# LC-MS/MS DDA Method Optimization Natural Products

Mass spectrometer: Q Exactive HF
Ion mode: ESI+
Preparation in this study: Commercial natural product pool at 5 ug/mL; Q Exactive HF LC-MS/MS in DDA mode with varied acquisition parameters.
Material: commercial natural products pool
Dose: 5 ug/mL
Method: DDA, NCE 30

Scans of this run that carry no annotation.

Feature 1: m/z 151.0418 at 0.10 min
151.0419 = 1.00
123.0804 = 0.14
109.1013 = 0.22
109.0650 = 0.17
105.0699 = 0.12
95.0859 = 0.26
81.0704 = 0.13
69.0578 = 0.12

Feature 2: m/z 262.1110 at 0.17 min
239.0949 = 1.00
221.0846 = 0.20
220.2595 = 0.05
91.0577 = 0.21
73.0475 = 0.15

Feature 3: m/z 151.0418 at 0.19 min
151.0414 = 1.00
137.9982 = 0.12
123.0809 = 0.15
109.1012 = 0.19
109.0650 = 0.15
100.9361 = 0.19
95.0859 = 0.35
81.0702 = 0.15
75.0444 = 0.10
75.0269 = 0.09

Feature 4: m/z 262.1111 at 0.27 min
239.0952 = 1.00
221.0837 = 0.18
91.0580 = 0.24
73.0474 = 0.15

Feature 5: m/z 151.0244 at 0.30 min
151.0241 = 1.00
140.9829 = 0.26
128.0190 = 0.46
123.0806 = 0.26
117.9664 = 0.41
109.0646 = 0.33
107.0861 = 0.20
105.0703 = 0.18
100.0249 = 0.29
95.0862 = 0.22

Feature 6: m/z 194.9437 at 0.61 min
194.9433 = 1.00
176.9331 = 0.08
166.9853 = 0.12
166.9468 = 0.06
150.9901 = 0.05
149.0949 = 0.04
135.1174 = 0.04
134.0966 = 0.05
131.1497 = 0.04
89.0602 = 0.14

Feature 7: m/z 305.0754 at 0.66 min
229.0117 = 0.64
220.0227 = 0.52
218.0439 = 0.52
202.9959 = 0.35
201.0165 = 0.36
190.9960 = 0.28
177.0170 = 1.00
176.0328 = 0.53
175.0015 = 0.61
159.0064 = 0.92

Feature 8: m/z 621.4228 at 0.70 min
220.8372 = 0.06
185.1592 = 0.24
183.1624 = 1.00
147.1856 = 0.18
74.0970 = 0.82

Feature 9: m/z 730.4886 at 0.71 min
185.1592 = 0.19
183.1624 = 1.00
147.1855 = 0.11
74.0971 = 0.36

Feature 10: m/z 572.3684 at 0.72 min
415.7188 = 0.04
303.3303 = 0.07
243.1734 = 0.36
147.1855 = 0.12
74.0971 = 1.00

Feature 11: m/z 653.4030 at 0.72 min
579.9429 = 0.06
574.1517 = 0.06
434.0073 = 0.07
415.1576 = 0.06
303.3272 = 0.14
243.1743 = 1.00
147.1860 = 0.15
74.0971 = 0.73

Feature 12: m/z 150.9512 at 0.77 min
150.9510 = 0.43
138.9509 = 0.17
135.9277 = 0.15
120.9408 = 0.29
109.0151 = 0.09
102.9303 = 0.07
91.0579 = 1.00
73.0474 = 0.86
72.9376 = 0.12
61.0113 = 0.92

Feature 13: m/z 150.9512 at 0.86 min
150.9513 = 0.39
138.9510 = 0.15
135.9277 = 0.12
128.0197 = 0.15
120.9406 = 0.30
91.0579 = 0.81
90.9481 = 0.09
73.0475 = 0.69
72.9379 = 0.17
61.0113 = 1.00

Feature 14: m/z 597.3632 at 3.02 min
411.9623 = 0.06
371.2247 = 0.15
303.3123 = 0.08
218.0527 = 0.33
185.9512 = 0.07
119.0841 = 0.05
74.0971 = 1.00

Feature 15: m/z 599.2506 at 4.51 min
599.2503 = 1.00
555.2211 = 0.17
497.1935 = 0.05
466.1759 = 0.13
436.4496 = 0.03
221.7628 = 0.06

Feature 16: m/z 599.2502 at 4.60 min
599.2502 = 1.00
581.2352 = 0.05
555.2242 = 0.22
497.1918 = 0.04
471.1747 = 0.02
466.1771 = 0.14
303.3344 = 0.04
218.2142 = 0.08
218.1882 = 0.04

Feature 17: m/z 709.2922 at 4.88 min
332.1468 = 0.61
303.3244 = 0.07
244.0556 = 1.00
90.9772 = 0.80

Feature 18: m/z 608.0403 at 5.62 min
354.9901 = 0.58
330.9898 = 0.25
326.9955 = 0.38
312.9798 = 0.13
311.0002 = 1.00
288.9799 = 0.04
216.8145 = 0.12

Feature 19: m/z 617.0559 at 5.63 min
589.0582 = 0.05
404.0259 = 0.05
381.0086 = 0.86
362.9979 = 0.61
353.0136 = 1.00
337.0184 = 0.26
335.0043 = 0.18

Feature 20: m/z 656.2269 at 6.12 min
428.0793 = 0.10
385.0369 = 0.35
357.0417 = 0.12
348.0530 = 0.98
305.0107 = 0.57
303.0315 = 1.00
291.1703 = 0.24
287.9840 = 0.22
277.0160 = 0.13
207.0681 = 0.21

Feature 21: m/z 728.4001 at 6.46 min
728.3979 = 1.00
710.3857 = 0.12
369.3420 = 0.05
303.3489 = 0.07
303.3139 = 0.11
119.9156 = 0.04
80.9310 = 0.05
55.9318 = 0.04

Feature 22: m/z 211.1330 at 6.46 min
211.1316 = 0.87
193.1227 = 0.11
165.1274 = 0.12
153.0912 = 0.80
151.1120 = 0.26
141.0912 = 0.09
125.0962 = 0.11
123.0807 = 1.00
111.0445 = 0.18
71.0498 = 0.14

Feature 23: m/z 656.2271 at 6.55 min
428.0793 = 0.09
385.0368 = 0.86
357.0420 = 0.21
348.0529 = 0.12
341.0471 = 0.09
303.0313 = 1.00
301.0127 = 0.08
291.1702 = 0.56
209.1285 = 0.16
181.1336 = 0.15

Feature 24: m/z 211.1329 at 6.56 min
211.1314 = 0.84
165.1278 = 0.11
153.0911 = 0.88
151.1118 = 0.10
125.0963 = 0.10
123.0806 = 1.00
111.0442 = 0.18
86.0973 = 0.08
71.0498 = 0.11
69.0706 = 0.06

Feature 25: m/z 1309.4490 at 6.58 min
636.2155 = 0.11
428.0779 = 0.14
426.0807 = 0.22
385.0367 = 0.73
383.0391 = 0.83
346.0545 = 0.11
303.0316 = 0.46
301.0334 = 0.52
291.1703 = 1.00
209.1286 = 0.11

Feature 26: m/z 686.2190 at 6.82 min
680.4158 = 0.06
348.7572 = 0.05
317.0284 = 1.00
315.0107 = 0.06
299.0178 = 0.22
296.1757 = 0.05
238.1097 = 0.13
217.8725 = 0.26

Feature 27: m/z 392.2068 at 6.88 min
319.1178 = 0.19
251.0914 = 0.11
181.0497 = 0.21
165.0548 = 0.12
74.0971 = 1.00
57.0706 = 0.07

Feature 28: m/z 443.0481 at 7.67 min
375.0616 = 0.37
303.3368 = 0.04
217.9399 = 0.17
99.0919 = 0.05
93.9728 = 0.04
90.9771 = 1.00
74.0971 = 0.05
58.0658 = 0.06

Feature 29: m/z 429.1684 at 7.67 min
429.1711 = 0.07
403.7896 = 0.05
393.9662 = 0.05
356.0778 = 0.06
196.9860 = 0.05
165.0547 = 0.05
107.0404 = 0.05
75.1003 = 0.27
74.0970 = 1.00
57.0706 = 0.12

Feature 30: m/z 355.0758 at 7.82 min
340.0416 = 0.14
308.8996 = 0.06
295.0528 = 0.06
287.0500 = 0.61
218.7657 = 0.14
217.0078 = 0.84
165.0548 = 1.00
137.0706 = 0.05
117.1516 = 0.04
69.0342 = 0.84

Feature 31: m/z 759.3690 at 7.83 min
759.3695 = 1.00
602.2906 = 0.11
549.3636 = 0.05
492.2401 = 0.06
405.2116 = 0.29
319.0203 = 0.05
223.0673 = 0.07
157.8665 = 0.05

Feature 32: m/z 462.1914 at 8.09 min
389.1019 = 0.90
255.0652 = 0.54
107.0496 = 0.05
74.0970 = 1.00
57.0706 = 0.07

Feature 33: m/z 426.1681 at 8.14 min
353.0797 = 0.13
335.0682 = 0.10
255.0417 = 0.45
218.0883 = 0.05
74.0971 = 1.00
57.0706 = 0.07

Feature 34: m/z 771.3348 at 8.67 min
771.3317 = 1.00
660.2634 = 0.24
614.2549 = 0.10
474.2291 = 0.09
405.2090 = 0.33
403.0799 = 0.07
179.1060 = 0.07
154.0955 = 0.05
151.0750 = 0.12
74.0970 = 0.10

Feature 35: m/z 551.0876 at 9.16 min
510.9185 = 0.05
365.1384 = 1.00
303.3338 = 0.10
212.8560 = 0.05
86.9192 = 0.06
78.9993 = 0.04

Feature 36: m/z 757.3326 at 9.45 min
757.3317 = 1.00
646.2617 = 0.18
600.2603 = 0.07
490.2095 = 0.06
421.1866 = 0.18
306.9842 = 0.03
198.8630 = 0.03
107.9091 = 0.03
89.1088 = 0.03

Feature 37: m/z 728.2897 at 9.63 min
464.2627 = 0.05
432.2357 = 1.00
404.2402 = 0.32
372.2139 = 0.27
318.2035 = 0.46
303.3488 = 0.05
303.3139 = 0.08
269.0051 = 0.04
248.1255 = 0.12
190.0836 = 0.07

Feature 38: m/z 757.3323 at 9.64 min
757.3324 = 1.00
646.2655 = 0.19
600.2584 = 0.06
490.2056 = 0.07
421.1847 = 0.21
272.0548 = 0.03
226.9515 = 0.10
223.7955 = 0.04
158.9639 = 0.19
90.9773 = 0.15

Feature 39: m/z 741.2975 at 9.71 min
713.3665 = 0.12
630.2897 = 1.00
584.2866 = 0.25
541.2426 = 0.15
474.2299 = 0.26
405.2113 = 0.62
343.0076 = 0.63
324.9985 = 0.13
299.0188 = 0.23
294.1425 = 0.19

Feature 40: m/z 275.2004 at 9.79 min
275.2025 = 0.78
257.1896 = 0.69
217.1587 = 0.73
201.1636 = 0.75
199.1481 = 1.00
187.1485 = 0.67
173.1327 = 0.75
159.1171 = 0.57
147.1171 = 0.54
107.0857 = 0.50

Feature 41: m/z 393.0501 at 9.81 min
365.1382 = 1.00
362.1144 = 0.05
361.1069 = 0.05
333.1124 = 0.08
232.9766 = 0.76
191.0703 = 0.10
125.0599 = 0.17
75.0446 = 0.05
69.0342 = 0.14

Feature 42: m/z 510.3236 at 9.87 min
220.8110 = 0.10
220.7876 = 0.12
189.9474 = 0.06
90.9771 = 0.06
74.0970 = 1.00
57.0706 = 0.11

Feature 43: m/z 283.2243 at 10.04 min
283.2249 = 1.00
245.3047 = 0.05
97.1013 = 0.09
95.0858 = 0.08
89.0601 = 0.14
83.0862 = 0.11
81.0703 = 0.10
71.0861 = 0.08
69.0704 = 0.11
57.0706 = 0.05

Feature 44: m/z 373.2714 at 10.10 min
373.2727 = 1.00
311.6872 = 0.06
219.0774 = 0.20
74.0972 = 0.05

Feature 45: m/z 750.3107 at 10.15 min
750.3032 = 0.25
690.2900 = 1.00
658.2588 = 0.09
571.6546 = 0.06
496.0952 = 0.07
476.1287 = 0.16
448.1354 = 0.26
295.0466 = 0.14
71.9419 = 0.06

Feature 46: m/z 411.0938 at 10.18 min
411.0927 = 1.00
343.2220 = 0.31
303.3232 = 0.09
70.0187 = 0.04

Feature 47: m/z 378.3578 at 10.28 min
334.2614 = 0.07
303.3316 = 0.15
216.7554 = 0.16
192.0781 = 0.06
157.0937 = 0.07
110.1182 = 0.06
89.9164 = 0.07
74.0970 = 1.00

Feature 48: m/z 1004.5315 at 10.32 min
936.5442 = 1.00
636.3112 = 0.20
614.3303 = 0.11
607.3975 = 0.11
582.3049 = 0.09
453.2236 = 0.09
429.2611 = 0.22
409.2342 = 0.14
397.2352 = 0.25
214.0450 = 0.14

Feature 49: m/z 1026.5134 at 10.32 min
636.3122 = 0.33
618.2997 = 0.06
596.3185 = 0.07
451.2428 = 0.17
429.2615 = 0.38
419.2169 = 0.33
397.2350 = 1.00
214.0450 = 0.11
202.0450 = 0.14
174.0506 = 0.09

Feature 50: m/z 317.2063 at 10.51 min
317.2066 = 1.00
218.2722 = 0.07
218.2486 = 0.15
142.9514 = 0.04
104.9925 = 0.13
70.0290 = 0.04
62.9824 = 0.87

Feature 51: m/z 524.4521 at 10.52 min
303.3410 = 0.04
252.8764 = 0.20
217.8896 = 0.17
184.8897 = 0.07
74.0970 = 1.00
57.0704 = 0.07

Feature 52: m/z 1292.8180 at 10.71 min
1224.8309 = 1.00
1206.8184 = 0.07
1134.7238 = 0.33
1112.7418 = 0.17
136.0876 = 0.05

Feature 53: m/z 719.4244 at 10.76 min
719.4202 = 1.00
660.2794 = 0.23
659.2653 = 0.36
633.2507 = 0.09
627.2380 = 0.09
574.2407 = 0.29
573.2267 = 0.28
489.1347 = 0.10
446.1187 = 0.06
296.0507 = 0.08

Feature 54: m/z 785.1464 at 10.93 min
785.1459 = 1.00
767.1345 = 0.08
362.0263 = 0.03
361.0292 = 0.04
303.3282 = 0.06
288.0503 = 0.04
216.8736 = 0.24
151.0749 = 0.07
130.8240 = 0.03
74.0969 = 0.11

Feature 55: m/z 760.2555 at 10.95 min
133.0859 = 0.04
126.0993 = 0.06
125.0963 = 0.16
89.0604 = 0.11
74.0971 = 1.00
57.0707 = 0.10

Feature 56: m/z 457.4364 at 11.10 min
401.2242 = 0.13
345.1615 = 0.09
174.7993 = 0.04
149.0873 = 0.04
130.8439 = 0.04
74.0970 = 1.00
57.0707 = 0.08

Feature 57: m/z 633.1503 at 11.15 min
633.1516 = 1.00
579.2992 = 0.06
357.2425 = 0.07
303.3152 = 0.10
288.0112 = 0.07
207.1013 = 0.06
81.0392 = 0.07
74.0969 = 0.14

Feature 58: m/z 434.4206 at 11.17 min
303.3289 = 0.11
74.0971 = 1.00

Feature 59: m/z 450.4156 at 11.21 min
222.9518 = 0.05
89.0603 = 0.13
74.0970 = 1.00
71.0860 = 0.05
57.0706 = 0.10

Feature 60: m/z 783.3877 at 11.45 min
737.3818 = 0.65
715.4000 = 1.00
535.2623 = 0.27
513.2819 = 0.06

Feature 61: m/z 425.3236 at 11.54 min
425.3221 = 1.00
379.3198 = 0.07
357.1460 = 0.11
303.3405 = 0.12
241.8833 = 0.05
66.0624 = 0.05

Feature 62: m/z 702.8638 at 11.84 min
226.9515 = 1.00
158.9642 = 0.33
90.9771 = 0.18

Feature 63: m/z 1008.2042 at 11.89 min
1008.1995 = 1.00
403.8878 = 0.05
303.3519 = 0.10
303.3118 = 0.12
299.7939 = 0.05
226.9524 = 0.21
158.9646 = 0.05
112.0183 = 0.05

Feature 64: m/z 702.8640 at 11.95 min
226.9516 = 1.00
158.9643 = 0.30
90.9772 = 0.16

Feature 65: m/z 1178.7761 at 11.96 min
498.9012 = 0.05
430.9129 = 0.27
362.9265 = 0.55
303.3228 = 0.04
294.9393 = 0.12
226.9515 = 1.00
226.9261 = 0.05
217.2565 = 0.12
158.9646 = 0.09
90.9776 = 0.04

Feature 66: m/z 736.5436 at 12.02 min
607.3850 = 0.05
580.9829 = 0.05
551.3269 = 0.09
495.2639 = 0.16
226.9506 = 0.10
111.8480 = 0.05
90.9769 = 0.08
74.0971 = 1.00
64.9781 = 0.07
57.0706 = 0.09

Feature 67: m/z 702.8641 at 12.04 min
226.9516 = 1.00
158.9642 = 0.32
90.9772 = 0.15

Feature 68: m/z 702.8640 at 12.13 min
226.9516 = 1.00
158.9642 = 0.31
90.9772 = 0.15

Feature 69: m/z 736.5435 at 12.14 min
551.3265 = 0.13
536.6496 = 0.05
495.2632 = 0.15
381.3096 = 0.05
276.3441 = 0.04
226.9516 = 0.13
158.9642 = 0.08
90.9767 = 0.09
74.0971 = 1.00
57.0706 = 0.09

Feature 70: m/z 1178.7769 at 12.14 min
430.9143 = 0.27
362.9264 = 0.56
294.9396 = 0.13
226.9517 = 1.00
158.9640 = 0.08
90.9774 = 0.06

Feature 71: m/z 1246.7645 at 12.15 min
498.8997 = 0.05
430.9153 = 0.43
362.9263 = 0.79
294.9384 = 0.16
226.9516 = 1.00
226.9261 = 0.05
220.1957 = 0.05
220.1722 = 0.05
158.9643 = 0.07
90.9775 = 0.04

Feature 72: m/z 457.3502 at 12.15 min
457.3473 = 1.00
315.1567 = 0.05
303.3248 = 0.05
168.1832 = 0.03
115.8920 = 0.03
74.0974 = 0.03

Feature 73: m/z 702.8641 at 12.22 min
226.9516 = 1.00
158.9642 = 0.31
90.9772 = 0.16

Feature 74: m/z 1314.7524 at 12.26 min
566.8852 = 0.06
498.8991 = 0.10
430.9142 = 0.64
362.9261 = 0.91
294.9389 = 0.18
226.9514 = 1.00
226.9260 = 0.05
158.9644 = 0.11
90.9779 = 0.05

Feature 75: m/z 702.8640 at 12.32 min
226.9516 = 1.00
158.9642 = 0.30
90.9772 = 0.15

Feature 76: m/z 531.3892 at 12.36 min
531.3878 = 1.00
303.3228 = 0.04
264.2885 = 0.03
226.9542 = 0.03
218.7910 = 0.11
190.9707 = 0.05
158.9646 = 0.09
90.9771 = 0.13
64.9780 = 0.03
59.0418 = 0.04

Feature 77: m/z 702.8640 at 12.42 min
226.9515 = 1.00
158.9641 = 0.31
90.9771 = 0.16

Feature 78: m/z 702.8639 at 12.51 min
226.9515 = 1.00
158.9642 = 0.32
90.9771 = 0.15

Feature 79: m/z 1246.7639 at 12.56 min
498.9003 = 0.08
430.9140 = 0.45
362.9260 = 0.68
294.9389 = 0.16
226.9515 = 1.00
218.1004 = 0.07
158.9642 = 0.08
90.9771 = 0.06

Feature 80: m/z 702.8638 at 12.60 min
226.9515 = 1.00
158.9642 = 0.29
90.9771 = 0.14

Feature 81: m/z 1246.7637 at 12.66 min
498.9027 = 0.06
430.9136 = 0.47
362.9264 = 0.74
294.9392 = 0.15
226.9516 = 1.00
158.9644 = 0.07
90.9778 = 0.05

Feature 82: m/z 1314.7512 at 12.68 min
566.8859 = 0.05
498.8995 = 0.11
430.9139 = 0.65
362.9264 = 0.83
294.9390 = 0.18
226.9516 = 1.00
158.9648 = 0.08
90.9778 = 0.05

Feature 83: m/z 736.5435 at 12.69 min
609.0461 = 0.06
551.3252 = 0.08
495.2635 = 0.15
399.1054 = 0.06
303.3302 = 0.21
226.9511 = 0.29
158.9636 = 0.11
90.9771 = 0.16
74.0970 = 1.00
64.9779 = 0.06

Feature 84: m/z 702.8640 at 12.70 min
226.9516 = 1.00
158.9642 = 0.32
90.9772 = 0.16

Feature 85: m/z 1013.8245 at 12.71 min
590.1412 = 0.05
401.9362 = 0.10
362.9266 = 0.14
333.9499 = 0.05
294.9369 = 0.05
265.9623 = 1.00
226.9518 = 0.95
198.9541 = 0.04
158.9644 = 0.15
117.0325 = 0.05

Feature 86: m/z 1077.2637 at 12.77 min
1077.2626 = 1.00
891.3807 = 0.04
430.9134 = 0.20
362.9261 = 0.21
285.0161 = 0.04
226.9515 = 0.54
224.9712 = 0.04
218.9155 = 0.03
158.9639 = 0.19
90.9771 = 0.21

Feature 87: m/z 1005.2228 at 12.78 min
1005.2271 = 1.00
817.5431 = 0.05
610.1173 = 0.05
536.9951 = 0.05
303.3329 = 0.05
269.2711 = 0.05
226.9508 = 0.16
158.9646 = 0.10
124.1224 = 0.05
90.9774 = 0.07

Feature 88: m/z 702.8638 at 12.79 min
226.9514 = 1.00
158.9641 = 0.34
90.9771 = 0.16

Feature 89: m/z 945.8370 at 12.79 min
362.9237 = 0.06
303.3414 = 0.10
303.3020 = 0.08
294.9388 = 0.08
265.9622 = 1.00
226.9518 = 0.91
197.9751 = 0.07
158.9641 = 0.12
129.9883 = 0.10
90.9774 = 0.06

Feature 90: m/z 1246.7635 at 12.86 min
498.9016 = 0.07
430.9137 = 0.42
362.9262 = 0.68
294.9391 = 0.14
226.9515 = 1.00
158.9638 = 0.09
90.9771 = 0.07

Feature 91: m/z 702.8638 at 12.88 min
226.9515 = 1.00
158.9641 = 0.35
90.9771 = 0.17

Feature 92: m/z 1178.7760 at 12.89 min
430.9135 = 0.27
362.9262 = 0.50
294.9389 = 0.14
226.9515 = 1.00
158.9642 = 0.09
90.9773 = 0.05

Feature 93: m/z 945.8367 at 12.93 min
490.0876 = 0.04
401.9363 = 0.08
362.9270 = 0.05
303.3241 = 0.20
265.9622 = 1.00
265.9307 = 0.07
226.9515 = 0.80
158.9640 = 0.14
129.9876 = 0.11
90.9770 = 0.08

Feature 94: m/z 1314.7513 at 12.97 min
498.9026 = 0.10
430.9139 = 0.59
362.9263 = 0.82
294.9392 = 0.15
226.9516 = 1.00
158.9642 = 0.09
90.9775 = 0.05

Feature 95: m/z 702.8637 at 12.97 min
226.9515 = 1.00
158.9642 = 0.34
90.9771 = 0.16

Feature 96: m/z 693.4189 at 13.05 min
693.4144 = 1.00
675.4080 = 0.67
303.3316 = 0.13
247.2091 = 0.03
216.9222 = 0.04
77.0444 = 0.03

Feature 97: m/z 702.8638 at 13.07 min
226.9515 = 1.00
158.9642 = 0.33
90.9771 = 0.15

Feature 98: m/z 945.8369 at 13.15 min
602.3013 = 0.04
401.9362 = 0.05
362.9257 = 0.07
265.9622 = 1.00
226.9515 = 1.00
197.9759 = 0.07
158.9642 = 0.14
129.9878 = 0.11
90.9774 = 0.09

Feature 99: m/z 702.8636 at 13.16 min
226.9514 = 1.00
158.9641 = 0.33
90.9771 = 0.16

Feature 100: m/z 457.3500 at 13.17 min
457.3473 = 1.00
252.9673 = 0.06
218.9915 = 0.11
184.9797 = 0.04
184.8878 = 0.05
66.0545 = 0.03

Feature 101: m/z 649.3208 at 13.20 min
649.3176 = 1.00
543.9172 = 0.03
529.3685 = 0.05
444.2394 = 0.03
220.2357 = 0.03
218.2224 = 0.13
158.9635 = 0.04
119.9130 = 0.03
90.9774 = 0.07
61.0013 = 0.03

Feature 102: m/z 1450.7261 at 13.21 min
634.8723 = 0.05
566.8892 = 0.13
498.9019 = 0.23
430.9139 = 1.00
362.9263 = 0.93
294.9384 = 0.14
226.9516 = 0.80
158.9642 = 0.10

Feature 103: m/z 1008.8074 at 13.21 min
917.2958 = 0.04
909.8564 = 0.04
498.8972 = 0.08
430.9134 = 0.34
362.9259 = 0.33
294.9391 = 0.05
226.9515 = 1.00
158.9643 = 0.36
90.9771 = 0.34

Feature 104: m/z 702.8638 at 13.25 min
226.9515 = 1.00
158.9642 = 0.32
90.9771 = 0.16

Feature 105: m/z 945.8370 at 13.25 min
765.4153 = 0.04
401.9381 = 0.06
362.9246 = 0.08
265.9623 = 1.00
226.9515 = 0.86
219.0443 = 0.07
219.0197 = 0.07
158.9639 = 0.13
129.9880 = 0.09
90.9775 = 0.07

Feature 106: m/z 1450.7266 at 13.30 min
634.8749 = 0.05
566.8904 = 0.11
498.9014 = 0.23
430.9141 = 1.00
362.9262 = 0.97
294.9392 = 0.14
226.9516 = 0.76
158.9645 = 0.07

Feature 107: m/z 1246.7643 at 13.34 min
566.8854 = 0.04
498.9014 = 0.07
430.9140 = 0.42
362.9262 = 0.68
294.9396 = 0.14
226.9516 = 1.00
158.9639 = 0.09
90.9771 = 0.06

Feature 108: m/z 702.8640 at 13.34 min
226.9516 = 1.00
158.9642 = 0.31
90.9772 = 0.16

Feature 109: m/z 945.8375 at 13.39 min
401.9352 = 0.05
362.9247 = 0.07
303.3167 = 0.07
294.9401 = 0.05
265.9624 = 1.00
226.9515 = 0.86
197.9753 = 0.11
158.9644 = 0.13
129.9879 = 0.14
90.9773 = 0.04

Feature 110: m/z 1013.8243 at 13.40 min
401.9370 = 0.11
362.9250 = 0.15
265.9623 = 1.00
265.9308 = 0.07
226.9516 = 0.87
197.9759 = 0.05
158.9638 = 0.09
152.9877 = 0.04
129.9878 = 0.07
90.9774 = 0.07

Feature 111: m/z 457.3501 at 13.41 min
457.3471 = 1.00
433.3163 = 0.03
303.3216 = 0.03
218.1030 = 0.14
180.1190 = 0.03
139.9636 = 0.03
81.8743 = 0.03
80.9202 = 0.03
74.0969 = 0.06

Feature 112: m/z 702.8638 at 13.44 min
226.9516 = 1.00
158.9642 = 0.30
90.9772 = 0.15

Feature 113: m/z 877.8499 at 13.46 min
737.3344 = 0.04
401.9375 = 0.05
362.9245 = 0.05
265.9625 = 1.00
226.9516 = 0.82
226.9266 = 0.05
197.9749 = 0.08
158.9643 = 0.10
129.9875 = 0.18
90.9774 = 0.09

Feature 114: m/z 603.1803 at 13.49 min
467.2053 = 1.00
399.1787 = 0.05
355.0800 = 0.50
311.0901 = 0.24
242.9546 = 0.11
198.9650 = 0.16

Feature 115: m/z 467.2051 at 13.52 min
467.2050 = 0.73
355.0796 = 1.00
311.0898 = 0.72
242.9546 = 0.51
198.9648 = 0.94
62.9824 = 0.12

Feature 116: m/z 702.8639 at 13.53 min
226.9516 = 1.00
158.9642 = 0.32
90.9772 = 0.15

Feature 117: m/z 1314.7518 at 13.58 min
566.8886 = 0.05
498.9009 = 0.13
467.2085 = 0.07
430.9140 = 0.65
362.9261 = 0.87
294.9387 = 0.15
226.9515 = 1.00
158.9638 = 0.08
90.9773 = 0.04

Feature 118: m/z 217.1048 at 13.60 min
217.1045 = 1.00
90.9773 = 0.12
80.9484 = 0.44
62.9824 = 0.08
